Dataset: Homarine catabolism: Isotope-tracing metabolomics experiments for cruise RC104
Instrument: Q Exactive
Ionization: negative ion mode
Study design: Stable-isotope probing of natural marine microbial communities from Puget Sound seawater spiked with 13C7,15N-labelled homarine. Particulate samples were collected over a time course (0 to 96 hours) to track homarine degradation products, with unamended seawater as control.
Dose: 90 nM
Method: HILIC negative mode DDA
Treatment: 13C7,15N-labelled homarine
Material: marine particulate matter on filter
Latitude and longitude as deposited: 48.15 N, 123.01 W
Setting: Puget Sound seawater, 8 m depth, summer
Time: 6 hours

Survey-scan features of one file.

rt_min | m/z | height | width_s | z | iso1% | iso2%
15.06 | 90.008 | 8.2e4 | 7 | - | - | -
15.06 | 162.066 | 7.1e4 | 8 | - | - | -
15.06 | 93.008 | 6.3e4 | 16 | - | - | -
15.06 | 144.056 | 5.5e4 | 16 | - | - | -
15.06 | 186.078 | 5.3e4 | 12 | - | - | -
15.08 | 133.051 | 9.9e4 | 6 | - | - | -
15.09 | 66.008 | 7.6e4 | 9 | - | - | -
15.09 | 61.036 | 6.5e4 | 4 | - | - | -
15.09 | 123.901 | 5.3e4 | 13 | - | - | -
15.09 | 154.912 | 2.0e4 | 9 | - | - | -
15.11 | 138.066 | 4.2e4 | 35 | - | - | -
15.11 | 121.028 | 2.7e4 | 12 | - | - | -
15.11 | 146.024 | 2.6e4 | 42 | - | - | -
15.13 | 211.912 | 3.5e4 | 12 | - | - | -
15.15 | 96.976 | 8.7e4 | 7 | - | - | -
15.15 | 434.801 | 5.3e4 | 10 | - | - | -
15.15 | 434.813 | 4.1e4 | 11 | - | - | -
15.15 | 336.834 | 3.8e4 | 23 | - | - | -
15.17 | 256.877 | 4.9e4 | 33 | - | - | -
15.17 | 191.019 | 2.5e4 | 8 | - | - | -
15.17 | 270.066 | 2.0e4 | 13 | - | - | -
15.19 | 161.046 | 3.9e4 | 14 | - | - | -
15.19 | 135.030 | 2.1e4 | 5 | - | - | -
15.19 | 215.082 | 2.1e4 | 22 | - | - | -
15.19 | 174.066 | 1.4e4 | 53 | - | - | -
15.22 | 336.846 | 2.7e4 | 22 | - | - | -
15.22 | 272.854 | 2.6e4 | 21 | - | - | -
15.22 | 134.865 | 1.7e4 | 9 | - | - | -
15.24 | 238.878 | 4.8e4 | 30 | - | - | -
15.24 | 166.053 | 4.4e4 | 179 | - | - | -
15.24 | 257.877 | 2.1e4 | 16 | - | - | -
15.24 | 352.811 | 1.6e4 | 11 | - | - | -
15.24 | 284.267 | 1.6e4 | 31 | - | - | -
15.24 | 114.900 | 1.4e4 | 93 | - | - | -
15.26 | 376.813 | 1.9e4 | 12 | - | - | -
15.26 | 378.811 | 1.4e4 | 8 | - | - | -
15.28 | 96.055 | 4.3e4 | 26 | - | - | -
15.28 | 210.078 | 1.9e4 | 17 | - | - | -
15.28 | 122.071 | 1.8e4 | 20 | - | - | -
15.28 | 192.909 | 1.7e4 | 21 | - | - | -
